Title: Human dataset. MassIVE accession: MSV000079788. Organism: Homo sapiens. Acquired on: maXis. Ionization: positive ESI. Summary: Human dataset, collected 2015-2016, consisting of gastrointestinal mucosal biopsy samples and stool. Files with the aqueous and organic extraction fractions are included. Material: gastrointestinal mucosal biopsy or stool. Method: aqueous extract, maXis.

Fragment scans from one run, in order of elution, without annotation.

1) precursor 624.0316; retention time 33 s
477.987:4 540.005:11 622.029:100

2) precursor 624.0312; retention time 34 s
477.988:5 540.005:12 558.015:4 622.029:100

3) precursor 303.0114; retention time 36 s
107.060:15 108.068:35 169.063:10 185.081:58 186.089:100 187.092:25 204.031:19 221.057:59 222.061:14 223.054:30

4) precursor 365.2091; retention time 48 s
129.101:54 130.086:45 147.113:48 157.097:74 185.090:47 185.163:100 238.118:50 262.138:92 284.122:50 333.176:43

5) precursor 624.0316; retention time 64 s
477.988:5 540.004:11 622.029:100

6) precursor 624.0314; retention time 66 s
477.988:5 540.005:14 558.015:4 622.029:100

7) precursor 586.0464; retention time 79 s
167.941:14 185.162:16 337.199:19 353.152:12 373.955:15 393.969:15 409.981:14 475.992:17 558.014:100 586.042:38

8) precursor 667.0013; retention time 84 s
540.004:11 622.027:100 623.026:15 624.028:4

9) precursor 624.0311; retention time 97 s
477.987:5 540.005:11 558.014:4 622.029:100

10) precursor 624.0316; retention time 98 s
477.987:5 540.004:11 622.029:100

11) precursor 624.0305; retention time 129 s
477.988:5 540.005:12 622.028:100

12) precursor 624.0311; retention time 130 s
477.987:4 540.005:12 622.029:100

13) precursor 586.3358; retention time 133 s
129.103:20 185.164:54 213.158:33 331.945:18 360.221:18 436.740:26 437.250:21 475.985:21 558.012:100 559.008:18

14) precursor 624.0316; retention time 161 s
477.987:5 540.005:12 558.015:4 622.029:100

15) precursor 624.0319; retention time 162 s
477.987:5 540.005:13 558.014:4 622.029:100

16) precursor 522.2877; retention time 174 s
129.101:100 157.098:42 185.092:37 185.164:93 213.158:47 226.118:45 244.130:50 284.121:55 412.215:46 416.210:33

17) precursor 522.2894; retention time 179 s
129.102:47 157.096:35 169.097:21 185.091:28 185.164:100 213.158:63 244.128:25 284.125:29 372.695:32 412.217:18

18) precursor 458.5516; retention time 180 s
110.072:60 136.076:78 175.120:66 181.106:35 192.075:36 201.087:37 209.103:100 280.139:41 304.161:35 438.207:28

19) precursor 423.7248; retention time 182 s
129.067:27 129.101:33 130.065:37 132.080:27 159.091:100 171.072:21 186.123:22 187.085:27 216.098:41 245.089:40

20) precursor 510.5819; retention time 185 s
110.071:80 136.075:100 173.091:44 175.118:31 181.107:32 201.088:32 209.102:44 248.111:25 266.124:31 488.278:46

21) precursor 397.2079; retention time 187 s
103.052:32 110.071:52 115.959:59 120.081:100 134.068:14 156.076:39 178.059:25 195.086:28 201.124:34 333.959:14

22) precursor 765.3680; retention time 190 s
110.072:43 157.093:43 181.109:43 209.099:51 337.199:47 365.190:50 436.224:44 652.302:53 695.972:50 765.366:100

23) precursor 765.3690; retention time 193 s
110.071:76 157.096:33 175.119:52 181.107:46 209.103:80 337.198:100 338.202:33 365.191:52 436.229:33 765.368:84

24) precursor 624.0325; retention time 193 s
477.988:5 540.005:12 558.014:4 622.029:100

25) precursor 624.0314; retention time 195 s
477.988:4 540.005:11 622.029:100

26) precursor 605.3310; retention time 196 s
110.072:39 129.102:53 155.117:23 156.076:100 186.087:19 188.103:20 211.149:21 227.113:47 228.168:30 439.229:21

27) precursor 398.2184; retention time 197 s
115.959:100 129.100:20 133.971:31 156.076:31 195.085:16 243.940:19 247.935:21 268.925:17 331.952:17 333.955:20

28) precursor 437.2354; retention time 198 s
129.102:12 136.072:10 159.089:7 190.103:7 245.935:6 311.163:10 328.972:7 345.137:7 357.232:8 437.231:100

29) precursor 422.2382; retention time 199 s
129.102:100 130.086:56 130.106:49 159.091:86 173.127:42 186.123:41 204.133:70 216.097:32 226.117:35 390.214:38

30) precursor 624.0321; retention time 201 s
477.988:4 540.004:12 622.029:100

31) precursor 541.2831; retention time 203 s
143.117:46 156.076:100 171.112:38 209.103:29 216.097:28 227.112:49 258.105:47 286.137:47 287.133:28 288.134:24

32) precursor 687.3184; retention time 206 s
102.054:42 110.071:40 136.075:39 148.061:79 157.133:48 173.089:42 261.143:100 436.228:38 521.731:72 622.291:39

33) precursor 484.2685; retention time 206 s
110.071:80 156.076:61 157.098:42 171.148:100 186.086:44 199.142:51 228.132:39 257.124:39 319.137:44 337.194:42

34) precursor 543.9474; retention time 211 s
129.102:53 161.092:30 173.055:36 201.120:42 213.087:100 226.152:99 284.123:65 285.128:29 355.195:28 471.333:38

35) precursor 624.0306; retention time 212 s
477.988:6 540.005:13 558.015:5 622.029:100

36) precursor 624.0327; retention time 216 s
477.988:5 540.006:12 558.016:4 622.030:100

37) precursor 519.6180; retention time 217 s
129.102:56 132.082:19 157.098:27 159.091:53 185.092:21 185.164:100 213.159:38 216.095:25 245.089:66 284.126:22

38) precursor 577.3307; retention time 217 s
129.102:100 157.097:27 185.164:37 216.096:33 226.117:30 284.123:41 412.215:32 427.740:27 477.271:25 577.329:78

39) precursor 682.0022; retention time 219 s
110.071:36 129.101:26 143.081:18 159.091:100 175.117:31 259.125:16 337.189:16 439.736:17 622.027:30 682.002:18

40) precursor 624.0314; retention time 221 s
540.004:11 558.014:4 622.029:100

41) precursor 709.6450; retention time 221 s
102.055:19 129.102:100 185.091:24 213.087:23 216.132:22 217.081:24 226.117:35 240.130:27 244.132:16 258.143:19

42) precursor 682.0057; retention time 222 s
110.072:24 129.101:25 132.079:12 158.057:11 159.091:100 160.095:24 170.060:14 175.118:20 187.084:16 681.996:12

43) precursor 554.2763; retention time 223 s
110.071:73 120.080:50 129.101:29 136.076:35 167.094:20 195.086:27 207.123:21 235.119:27 237.122:100 238.123:28

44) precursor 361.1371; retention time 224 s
185.108:20 199.122:20 200.094:21 213.098:29 214.110:19 253.015:16 255.110:40 273.123:100 283.105:41 301.124:22

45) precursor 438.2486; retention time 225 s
110.071:64 129.102:100 143.117:30 171.148:81 186.087:34 199.144:26 209.101:48 228.133:36 266.159:30 310.173:31

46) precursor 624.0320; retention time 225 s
477.988:4 540.004:11 622.029:100

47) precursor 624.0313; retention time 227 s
477.988:5 540.004:13 622.029:100

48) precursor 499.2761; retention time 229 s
110.071:22 129.102:26 132.102:15 166.061:38 203.139:16 209.139:14 220.106:21 237.133:100 350.216:24 451.267:18

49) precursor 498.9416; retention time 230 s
110.072:36 120.079:20 129.102:42 132.101:22 166.061:60 220.107:29 223.156:18 237.132:100 304.161:16 350.217:24

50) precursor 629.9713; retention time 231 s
102.055:14 110.071:15 129.102:14 130.049:14 136.074:14 148.060:36 159.090:100 160.094:25 258.126:16 261.142:37

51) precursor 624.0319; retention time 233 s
477.988:6 540.005:13 558.015:4 622.029:100

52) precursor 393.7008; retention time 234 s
110.071:100 120.080:89 166.061:18 200.101:15 207.124:16 212.118:16 235.116:34 282.117:14 285.131:19 382.146:16

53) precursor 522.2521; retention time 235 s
110.071:100 120.080:37 136.076:40 166.058:22 192.101:18 195.087:23 213.098:21 235.117:24 237.122:73 285.131:20

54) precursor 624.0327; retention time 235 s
477.987:5 540.004:12 558.014:4 622.029:100

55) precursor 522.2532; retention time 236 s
110.071:100 120.081:37 136.075:62 166.059:19 195.087:26 213.097:24 235.083:18 235.117:39 237.123:64 270.117:17

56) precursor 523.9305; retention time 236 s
110.071:100 120.081:36 136.075:36 166.061:21 167.092:22 195.087:21 207.123:21 213.096:31 235.118:35 237.121:65

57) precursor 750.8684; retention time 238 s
129.103:39 213.087:48 226.153:100 284.122:36 286.138:56 343.232:78 355.159:47 514.299:38 540.000:40 729.931:35

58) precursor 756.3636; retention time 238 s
110.070:100 122.072:39 258.107:41 417.724:33 532.288:36 586.198:32 660.823:33 720.837:35 742.356:31 756.367:99

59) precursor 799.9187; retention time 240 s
110.075:16 129.104:29 185.165:100 186.123:16 201.124:21 213.160:58 226.114:18 245.130:18 488.281:33 745.381:19

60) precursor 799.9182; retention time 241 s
129.102:37 157.095:29 159.089:23 175.118:32 185.092:21 185.164:100 213.158:55 244.128:24 300.189:18 488.287:20
